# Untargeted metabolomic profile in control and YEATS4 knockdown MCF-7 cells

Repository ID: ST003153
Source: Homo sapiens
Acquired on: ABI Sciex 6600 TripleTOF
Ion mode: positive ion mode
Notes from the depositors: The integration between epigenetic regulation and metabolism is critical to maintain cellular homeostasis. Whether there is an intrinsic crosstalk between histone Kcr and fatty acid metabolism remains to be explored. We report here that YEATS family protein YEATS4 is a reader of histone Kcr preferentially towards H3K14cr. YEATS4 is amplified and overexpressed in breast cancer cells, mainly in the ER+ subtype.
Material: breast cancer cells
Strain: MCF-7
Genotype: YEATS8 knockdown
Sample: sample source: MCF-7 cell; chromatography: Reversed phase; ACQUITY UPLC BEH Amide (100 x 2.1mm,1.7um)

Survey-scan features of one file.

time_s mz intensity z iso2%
364 978.362 2.5e3 1 -
364 949.397 2.3e3 - -
364 657.177 2.0e3 - -
364 368.083 1.6e3 - -
364 405.650 1.4e4 - -
364 654.776 1.3e4 2 -
364 537.718 1.1e4 - -
364 356.091 9.7e3 1 -
364 322.118 7.9e3 - -
364 240.108 7.0e3 - -
364 269.107 3.8e3 - -
364 1054.451 3.7e3 - -
364 397.662 3.4e3 - -
364 957.379 3.3e3 - -
364 1197.518 2.6e3 - -
364 441.193 2.3e3 - -
364 295.110 2.0e3 - -
364 166.067 2.0e3 - -
364 820.329 2.0e3 - -
365 283.120 1.3e4 - -
365 802.311 1.0e4 1 -
365 619.207 5.9e3 - -
365 125.003 4.8e3 - -
365 414.100 4.8e3 - -
365 536.190 3.1e3 - -
365 677.230 3.0e3 - -
365 102.935 2.4e3 - -
365 682.414 2.0e3 - -
365 612.207 2.0e3 - -
365 567.192 1.6e3 - -
365 327.018 1.6e3 - -
366 641.194 1.1e4 1 -
366 991.416 8.8e3 - -
366 896.341 3.7e3 - -
366 714.270 3.4e3 - -
366 420.215 3.3e3 - -
366 563.211 2.7e3 - -
366 640.203 2.5e3 - -
366 801.320 2.4e3 - -
366 667.274 2.0e3 - -
366 611.207 2.0e3 - -
366 367.216 1.6e3 - -
366 512.220 1.6e3 - -
366 561.180 1.6e3 - -
366 405.148 1.6e3 - -
366 306.098 1.6e3 - -
366 331.104 1.6e3 - -
366 384.080 1.1e4 - -
366 336.101 9.9e3 1 -
366 545.201 7.4e3 - -
366 471.173 7.0e3 - -
366 344.087 4.8e3 - -
366 750.279 4.1e3 - -
366 237.001 4.0e3 - -
366 925.369 3.9e3 - -
366 931.389 3.4e3 - -
366 544.208 2.4e3 - -
366 639.232 2.3e3 - -
366 610.208 2.3e3 - -
366 403.150 2.3e3 - -
366 267.118 1.6e3 - -
366 684.228 1.6e3 - -
367 674.276 5.0e3 - -
367 386.134 3.4e3 - -
367 432.239 3.1e3 - -
367 383.083 2.9e3 - -
367 272.028 1.9e3 - -
367 309.149 1.6e3 - -
367 179.056 1.6e3 - -
368 115.090 1.5e4 - -
368 214.065 1.2e4 - -
368 380.126 7.8e3 - -
368 493.164 6.5e3 1 -
368 114.058 6.4e3 - -
368 404.146 6.3e3 - -
368 141.069 4.2e3 - -
368 369.075 3.8e3 - -
368 406.195 3.8e3 - -
368 132.080 3.6e3 - -
368 133.101 2.1e3 - -
368 351.128 2.1e3 - -
368 395.176 2.0e3 1 -
368 153.068 1.9e3 - -
368 116.073 7.6e3 - -
368 841.440 6.6e3 1 -
368 169.064 6.2e3 - -
368 658.403 5.8e3 - -
368 101.073 5.0e3 - -
368 547.322 4.7e3 - -
368 289.061 3.8e3 - -
368 242.087 3.2e3 - -
368 645.247 2.9e3 - -
368 152.037 2.9e3 - -
368 132.070 2.7e3 - -
368 350.130 2.6e3 - -
368 181.063 2.6e3 - -
368 108.058 1.6e3 - -
369 149.028 9.1e3 - -
369 178.064 7.8e3 - -
369 467.153 6.8e3 1 -
369 517.148 6.0e3 - -
369 483.127 3.0e3 - -
369 724.268 2.2e3 - -
369 1107.659 2.1e3 1 35
369 310.189 2.1e3 - -
369 125.094 1.9e3 - -
369 429.263 4.4e3 1 -
369 495.166 4.3e3 - -
370 304.173 1.3e4 - -
370 320.049 8.1e3 - -
370 211.151 4.6e3 1 -
370 439.120 4.3e3 1 -
370 481.169 2.7e3 - -
370 879.492 2.1e3 1 -
370 462.198 2.0e3 1 -
370 330.141 1.8e3 - -
370 826.533 1.7e3 - -
370 915.527 1.5e3 - -
371 684.149 1.3e4 - -
371 883.248 1.1e4 1 -
371 921.199 1.0e4 - -
371 668.183 9.0e3 - -
371 173.026 8.2e3 - -
371 646.200 7.4e3 - -
371 905.224 7.2e3 1 -
371 644.139 7.1e3 - -
371 899.214 7.0e3 - -
371 176.999 6.9e3 - -
371 429.074 6.6e3 - -
371 469.084 5.7e3 - -
371 88.042 4.8e3 - -
371 62.061 4.0e3 - -
371 461.103 3.6e3 - -
371 391.174 3.1e3 - -
371 314.042 3.0e3 - -
371 491.075 2.7e3 - -
371 959.153 2.5e3 - -
371 155.017 1.9e3 - -
371 133.065 1.7e3 - -
371 707.136 1.7e3 - -
371 666.122 1.7e3 - -
371 313.126 1.6e3 - -
371 276.011 1.6e3 - -
371 937.174 1.5e3 - -
371 475.102 1.0e4 1 -
371 943.181 1.0e4 1 13
371 690.167 9.4e3 1 -
371 965.165 8.5e3 1 12
371 712.148 5.8e3 1 -
371 927.208 5.3e3 - -
371 233.086 4.8e3 - -
371 728.117 4.3e3 1 -
371 687.156 3.7e3 - -
371 734.130 3.4e3 1 -
371 357.262 3.4e3 - -
371 1180.227 2.8e3 - -
371 497.085 2.7e3 - -
371 476.253 2.4e3 - -
371 826.541 1.9e3 1 -
371 702.387 1.8e3 - -
371 273.093 1.6e3 - -
372 93.047 7.0e3 - -
372 949.191 4.8e3 - -
372 401.077 4.6e3 - -
372 251.133 4.4e3 - -
372 171.100 3.4e3 - -
372 413.771 2.4e3 2 -
373 83.063 1.2e4 - -
373 95.062 5.6e3 - -
373 361.221 4.6e3 - -
373 591.323 1.7e3 2 -
373 480.133 5.6e3 - -
373 293.096 4.4e3 - -
373 808.178 3.0e3 - -
373 384.204 2.7e3 - -
373 147.618 2.6e3 - -
373 129.661 1.9e3 - -
373 166.058 1.7e3 - -
373 83.796 1.6e3 - -
374 263.097 4.3e3 - -
374 256.102 2.5e3 - -
374 203.055 2.2e3 - -
374 587.344 1.7e3 2 -
374 502.115 1.6e3 - -
374 415.245 1.6e3 - -
374 436.167 1.6e3 - -
374 348.083 1.6e3 - -
375 214.066 8.2e3 - -
375 186.013 8.2e3 1 -
375 312.127 5.5e3 - -
375 355.056 3.4e3 - -
375 192.030 2.8e3 - -
375 347.169 2.0e3 - -
375 246.190 1.0e4 1 -
375 317.193 6.0e3 - -
375 418.258 5.4e3 - -
375 161.097 3.4e3 - -
375 414.190 1.5e3 - -
376 262.138 1.5e4 - -
376 381.093 1.0e4 - -
376 445.151 2.6e3 - -
376 645.829 2.4e3 - -
377 493.110 5.3e3 - -
377 830.453 3.6e3 1 -
377 603.270 2.6e3 1 -
378 659.164 8.4e3 - -
378 307.163 8.4e3 - -
378 345.098 4.5e3 - -
378 702.417 2.9e3 - -
378 276.129 2.4e3 - -
378 843.378 2.2e3 1 -
378 697.111 1.9e3 - -
378 865.364 1.8e3 - -
378 164.022 1.7e3 - -
378 290.091 1.5e4 - -
378 245.067 1.4e4 - -
378 637.179 8.9e3 - -
378 177.038 8.1e3 - -
378 688.144 5.6e3 1 27
378 144.015 5.5e3 - -
378 215.055 5.2e3 - -
378 367.080 4.8e3 - -
378 428.241 3.3e3 - -
378 681.147 2.7e3 1 -
378 275.121 2.7e3 - -
378 664.147 2.7e3 - -
378 982.225 2.4e3 1 -
378 1011.209 2.2e3 - -
378 854.440 1.9e3 - -
378 323.114 1.6e3 - -
378 231.104 1.6e3 - -
378 142.036 1.6e3 - -
378 649.137 1.6e3 - -
378 998.185 1.6e3 1 -
378 639.175 1.6e3 - -
378 483.205 1.6e3 - -
379 88.041 1.5e4 - -
379 479.094 8.3e3 1 -
379 460.259 3.4e3 - -
379 319.058 3.2e3 - -
379 369.228 3.0e3 1 -
379 679.380 2.8e3 1 -
379 158.086 2.8e3 - -
379 340.093 2.7e3 - -
379 467.244 2.1e3 1 -
379 1048.172 1.8e3 1 -
379 435.199 1.7e3 - -
379 697.120 1.6e3 1 47
379 463.118 1.5e3 - -
379 74.025 5.7e3 - -
379 490.195 5.4e3 - -
379 675.134 5.2e3 1 23
379 613.185 4.4e3 1 -
379 260.122 4.1e3 - -
379 391.234 3.8e3 - -
379 660.168 3.0e3 - -
379 249.119 2.6e3 - -
379 517.270 2.5e3 - -
379 109.079 2.4e3 - -
379 171.996 2.4e3 - -
379 327.020 1.8e3 - -
379 650.231 1.7e3 - -
379 1004.211 1.7e3 - -
379 537.189 1.7e3 - -
379 1020.183 1.7e3 - -
379 356.089 1.6e3 - -
379 500.300 1.6e3 - -
380 325.124 1.5e4 - -
380 279.169 5.8e3 - -
380 360.164 5.7e3 - -
380 247.101 3.4e3 - -
380 364.143 2.3e3 - -
380 299.182 1.8e3 - -
380 672.211 1.8e3 - -
380 357.227 1.8e3 - -
380 218.133 1.7e3 - -
381 381.092 1.3e4 1 11
381 163.064 6.9e3 - -
381 171.081 6.7e3 - -
381 707.249 2.9e3 - -
381 714.396 2.7e3 - -
381 534.162 2.6e3 - -
381 715.237 2.6e3 - -
381 262.061 2.4e3 - -
381 489.215 2.1e3 - -
381 464.141 2.1e3 - -
381 375.238 1.9e3 - -
381 346.179 1.9e3 - -
381 226.093 1.7e3 - -
381 1058.597 1.5e3 2 -
381 358.138 8.0e3 1 -
381 416.241 6.5e3 - -
381 288.129 4.8e3 - -
381 610.293 2.4e3 - -
381 346.172 2.1e3 - -
381 368.038 2.0e3 - -
381 571.282 1.7e3 - -
382 103.958 5.1e3 - -
382 305.136 3.1e3 - -
382 98.074 1.5e3 - -
383 276.177 1.5e4 1 -
383 302.145 1.4e4 1 -
383 355.024 1.2e4 - -
383 357.022 9.7e3 - -
383 359.022 4.8e3 - -
383 321.137 3.1e3 - -
383 132.080 2.9e3 - -
383 324.129 2.9e3 - -
383 71.953 2.5e3 - -
383 662.120 1.7e3 - -
383 133.064 1.5e3 - -
383 459.187 1.0e4 - -
383 437.205 4.8e3 - -
383 284.170 4.8e3 - -
383 496.172 3.4e3 - -
383 476.266 3.1e3 - -
383 255.107 2.7e3 - -
383 945.565 2.2e3 - -
383 512.152 1.6e3 1 -
384 219.105 5.6e3 - -
384 304.199 5.3e3 - -
384 144.069 4.4e3 - -
384 355.211 2.9e3 1 -
384 209.146 2.8e3 - -
384 231.107 2.8e3 - -
384 152.075 2.2e3 - -
384 389.228 2.2e3 - -
384 304.071 1.8e3 - -
384 128.074 1.8e3 - -
384 387.213 1.6e3 - -
385 272.182 6.2e3 1 -
385 220.902 5.6e3 - -
385 291.075 2.4e3 - -
385 951.529 2.1e3 - -
385 252.117 8.2e3 1 -
385 235.921 4.8e3 - -
385 233.923 4.6e3 - -
385 214.066 4.0e3 - -
385 144.986 3.9e3 - -
385 352.068 3.5e3 - -
385 296.076 2.8e3 - -
385 951.137 2.4e3 - -
385 951.333 2.0e3 - -
385 429.212 1.9e3 - -
385 573.783 1.8e3 - -
385 275.063 1.7e3 - -
385 542.317 1.6e3 - -
386 198.092 1.3e4 1 -
386 175.124 5.8e3 - -
386 347.206 5.5e3 1 -
386 290.091 2.9e3 - -
387 260.181 8.8e3 1 -
387 214.064 4.1e3 - -
387 201.206 3.9e3 - -
387 589.240 1.5e3 - -
387 415.159 1.5e4 1 -
387 431.134 5.7e3 - -
387 1059.604 2.5e3 3 -
387 1083.283 2.1e3 3 -
388 759.442 5.0e3 1 20
388 399.159 2.8e3 - -
388 62.930 2.4e3 - -
388 187.077 2.2e3 - -
388 889.029 2.1e3 - -
388 314.183 1.9e3 - -
388 784.488 1.8e3 - -
388 888.780 1.8e3 2 -
388 563.307 1.8e3 - -
388 545.351 1.8e3 1 -
389 387.202 5.1e3 - -
389 380.225 3.8e3 2 -
389 1135.511 2.7e3 1 -
389 129.105 2.4e3 - -
390 98.978 8.7e3 - -
390 227.110 6.0e3 - -
390 256.104 5.9e3 - -
390 807.432 2.5e3 - -
390 863.001 1.9e3 - -
390 495.200 5.7e3 1 -
390 285.130 5.7e3 - -
390 222.900 5.0e3 - -
390 473.217 3.5e3 - -
390 235.101 2.8e3 - -
390 511.175 2.1e3 - -
390 888.152 1.5e3 3 -
390 904.797 1.5e3 3 -
391 551.265 4.6e3 1 -
391 529.283 3.9e3 1 -
391 531.216 3.0e3 - -
391 270.155 2.8e3 - -
391 178.064 2.2e3 - -
391 937.479 1.6e3 1 -
391 670.360 1.5e3 2 -
392 513.145 2.9e3 - -
392 257.076 2.4e3 - -
392 267.106 2.4e3 - -
392 323.076 1.6e3 - -
392 516.210 1.6e3 - -
393 276.129 1.1e4 - -
393 622.305 7.7e3 1 9
